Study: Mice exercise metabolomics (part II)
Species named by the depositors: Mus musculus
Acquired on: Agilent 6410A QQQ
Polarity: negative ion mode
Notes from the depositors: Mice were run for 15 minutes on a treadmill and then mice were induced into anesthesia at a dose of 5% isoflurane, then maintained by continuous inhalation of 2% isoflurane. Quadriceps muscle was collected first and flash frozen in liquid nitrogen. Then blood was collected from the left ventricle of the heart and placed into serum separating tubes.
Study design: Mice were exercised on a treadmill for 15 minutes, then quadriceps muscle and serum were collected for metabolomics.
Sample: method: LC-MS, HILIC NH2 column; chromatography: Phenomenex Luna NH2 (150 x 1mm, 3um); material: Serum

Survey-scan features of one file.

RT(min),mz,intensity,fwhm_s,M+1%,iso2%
22.05,276.937,1.2e3,19,-,-
22.05,155.952,1.0e3,16,-,-
22.05,268.907,7.5e2,15,-,-
22.05,306.081,7.5e2,14,-,-
22.09,366.896,1.3e3,12,-,-
22.09,219.850,9.8e2,17,-,-
22.09,115.081,7.4e2,44,-,-
22.10,257.930,1.9e3,13,-,-
22.10,209.938,1.8e3,44,-,-
22.10,195.816,1.5e3,17,-,-
22.10,157.128,1.1e3,17,-,-
22.10,370.871,8.7e2,16,-,-
22.10,476.845,6.5e2,55,-,-
22.12,350.865,8.0e2,19,-,-
22.15,314.912,2.0e3,12,-,-
22.15,297.829,1.4e3,6,-,-
22.15,283.272,1.4e3,20,-,-
22.15,372.975,9.2e2,7,-,-
22.15,171.146,6.7e2,6,-,-
22.17,272.890,1.5e3,12,-,-
22.17,209.942,1.4e3,8,-,-
22.17,255.827,1.2e3,27,-,-
22.17,193.062,9.0e2,7,-,-
22.19,214.918,1.5e3,41,-,-
22.19,260.924,1.4e3,29,-,-
22.19,980.299,8.5e2,7,-,-
22.20,337.907,1.4e3,13,-,-
22.20,311.916,1.3e3,10,-,-
22.20,433.304,8.2e2,13,-,-
22.22,290.910,9.2e2,21,-,-
22.22,489.283,7.7e2,16,-,-
22.24,155.950,1.0e3,14,-,-
22.24,456.832,8.7e2,33,-,-
22.24,171.140,6.5e2,21,-,-
22.25,173.962,2.0e3,40,-,-
22.25,162.843,1.3e3,40,-,-
22.25,249.040,1.2e3,6,-,-
22.25,276.933,9.7e2,10,-,-
22.25,293.894,7.7e2,25,-,-
22.27,283.267,1.9e3,47,-,-
22.27,248.975,1.2e3,16,-,-
22.30,197.809,1.6e3,6,-,-
22.30,289.912,1.0e3,37,-,-
22.30,380.906,1.0e3,11,-,-
22.30,193.055,7.2e2,10,-,-
22.30,306.078,7.0e2,27,-,-
22.30,212.935,6.9e2,22,-,-
22.32,332.920,1.5e3,71,-,-
22.32,157.126,1.3e3,10,-,-
22.32,116.963,8.3e2,7,-,-
22.32,318.887,7.9e2,8,-,-
22.34,198.955,1.0e3,9,-,-
22.34,299.824,9.2e2,33,-,-
22.34,230.920,7.8e2,36,-,-
22.35,260.921,1.3e3,36,-,-
22.35,256.239,9.3e2,43,-,-
22.37,259.925,1.7e3,76,-,-
22.37,398.864,8.8e2,10,-,-
22.39,518.853,1.1e3,50,-,-
22.39,352.860,9.4e2,45,-,-
22.39,274.889,9.1e2,9,-,-
22.40,199.808,1.0e3,38,-,-
22.40,211.936,7.4e2,26,-,-
22.40,456.838,6.7e2,17,-,-
22.40,248.049,6.5e2,11,-,-
22.42,274.884,1.0e3,27,-,-
22.42,370.874,8.0e2,14,-,-
22.44,474.845,1.8e3,122,-,-
22.44,335.906,1.8e3,45,-,-
22.44,311.912,1.6e3,43,-,-
22.44,503.282,1.1e3,28,-,-
22.44,193.059,7.0e2,29,-,-
22.45,257.823,1.3e3,41,-,-
22.45,191.023,1.2e3,39,-,-
22.45,350.865,7.5e2,27,-,-
22.47,311.916,1.2e3,10,-,-
22.47,261.064,1.0e3,8,-,-
22.49,198.959,1.5e3,16,-,-
22.49,299.821,1.0e3,13,-,-
22.52,272.886,1.7e3,28,-,-
22.52,276.934,1.2e3,7,-,-
22.52,500.840,8.2e2,26,-,-
22.52,177.043,7.4e2,25,-,-
22.54,337.902,2.0e3,56,-,-
22.54,440.876,1.7e3,102,-,-
22.54,160.845,1.4e3,15,-,-
22.54,157.127,1.3e3,20,-,-
22.54,380.909,9.7e2,50,-,-
22.54,194.909,9.2e2,6,-,-
22.54,534.811,8.9e2,43,-,-
22.54,477.268,7.9e2,17,-,-
22.54,456.832,7.0e2,4,-,-
22.55,314.909,2.0e3,22,-,-
22.55,261.058,1.1e3,6,-,-
22.55,372.973,1.1e3,37,-,-
22.55,268.908,8.0e2,15,-,-
22.57,156.950,9.4e2,26,-,-
22.57,290.904,7.9e2,9,-,-
22.59,260.925,1.0e3,12,-,-
22.59,352.865,8.6e2,20,-,-
22.59,116.965,8.4e2,8,-,-
22.59,379.912,6.8e2,14,-,-
22.60,518.855,9.4e2,22,-,-
22.60,294.890,8.6e2,19,-,-
22.60,578.818,7.9e2,60,-,-
22.62,274.888,9.1e2,8,-,-
22.62,475.845,7.9e2,49,-,-
22.64,209.940,1.9e3,12,-,-
22.64,290.914,8.1e2,7,-,-
22.64,318.893,7.1e2,29,-,-
22.65,272.888,1.9e3,14,-,-
22.65,197.812,1.8e3,30,-,-
22.67,370.871,7.9e2,20,-,-
22.67,365.890,6.6e2,18,-,-
22.69,414.878,1.2e3,24,-,-
22.69,331.924,7.5e2,13,-,-
22.69,268.905,7.2e2,16,-,-
22.69,489.283,7.0e2,11,-,-
22.69,209.073,6.5e2,6,-,-
22.70,313.910,1.2e3,20,-,-
22.72,297.826,1.5e3,37,-,-
22.72,255.828,1.2e3,9,-,-
22.72,219.848,8.3e2,11,-,-
22.74,209.936,1.6e3,11,-,-
22.74,156.948,1.1e3,10,-,-
22.74,199.807,8.9e2,8,-,-
22.74,115.079,8.5e2,11,-,-
22.74,143.111,7.8e2,15,-,-
22.74,433.295,6.9e2,13,-,-
22.75,338.900,1.4e3,69,-,-
22.75,395.871,1.2e3,57,-,-
22.75,306.084,7.3e2,18,-,-
22.75,186.979,7.3e2,15,-,-
22.77,155.951,1.1e3,22,-,-
22.79,335.903,1.7e3,11,-,-
22.79,255.824,1.3e3,22,-,-
22.79,194.909,1.2e3,8,-,-
22.79,318.888,8.0e2,11,-,-
22.79,329.924,7.6e2,7,-,-
22.80,276.934,1.2e3,11,-,-
22.80,489.277,7.0e2,6,-,-
22.80,186.974,6.6e2,11,-,-
22.82,195.814,1.6e3,36,-,-
22.82,199.810,1.0e3,6,-,-
22.82,299.822,9.4e2,11,-,-
22.82,880.024,7.5e2,76,-,-
22.84,398.868,1.3e3,17,-,-
22.84,198.956,1.1e3,20,-,-
22.84,1033.989,6.6e2,5,-,-
22.90,272.898,1.6e3,6,-,-
22.92,285.115,1.0e3,6,-,-
22.92,59.017,7.8e2,64,-,-
22.94,152.948,7.4e2,6,-,-
23.02,366.892,1.0e3,9,-,-
23.02,487.284,9.1e2,5,-,-
23.02,352.861,8.4e2,7,-,-
23.04,259.927,1.6e3,7,-,-
23.04,313.914,1.4e3,7,-,-
23.04,329.927,7.4e2,10,-,-
23.04,456.833,6.8e2,7,-,-
23.05,440.874,1.6e3,8,-,-
23.05,503.282,1.1e3,13,-,-
23.05,248.977,9.4e2,7,-,-
23.05,199.810,8.9e2,9,-,-
23.05,143.113,8.3e2,10,-,-
23.07,160.847,1.6e3,7,-,-
23.07,155.953,9.7e2,15,-,-
23.07,372.978,8.5e2,11,-,-
23.07,318.895,8.3e2,15,-,-
23.07,208.075,7.3e2,7,-,-
23.09,297.829,1.2e3,10,-,-
23.09,249.044,1.1e3,9,-,-
23.09,398.870,1.0e3,27,-,-
23.09,352.867,9.0e2,6,-,-
23.09,442.872,8.9e2,31,-,-
23.10,337.905,1.8e3,18,-,-
23.10,194.941,8.7e2,6,-,-
23.10,186.978,8.3e2,17,-,-
23.10,116.967,8.2e2,8,-,-
23.10,191.025,6.8e2,9,-,-
23.12,310.912,1.8e3,7,-,-
23.12,283.274,1.6e3,6,-,-
23.12,272.890,1.6e3,10,-,-
23.12,191.029,9.4e2,6,-,-
23.12,219.853,8.0e2,8,-,-
23.12,517.856,6.8e2,19,-,-
23.15,173.964,2.0e3,13,-,-
23.15,338.906,1.4e3,6,-,-
23.15,176.053,1.3e3,13,-,-
23.15,156.953,9.1e2,7,-,-
23.15,211.941,7.4e2,7,-,-
23.15,221.850,6.8e2,8,-,-
23.17,257.933,2.0e3,7,-,-
23.17,440.880,1.7e3,13,-,-
23.17,332.923,1.5e3,12,-,-
23.17,197.816,1.5e3,14,-,-
23.17,261.065,1.0e3,9,-,-
23.17,414.884,1.0e3,9,-,-
23.17,198.963,1.0e3,9,-,-
23.17,256.245,6.9e2,12,-,-
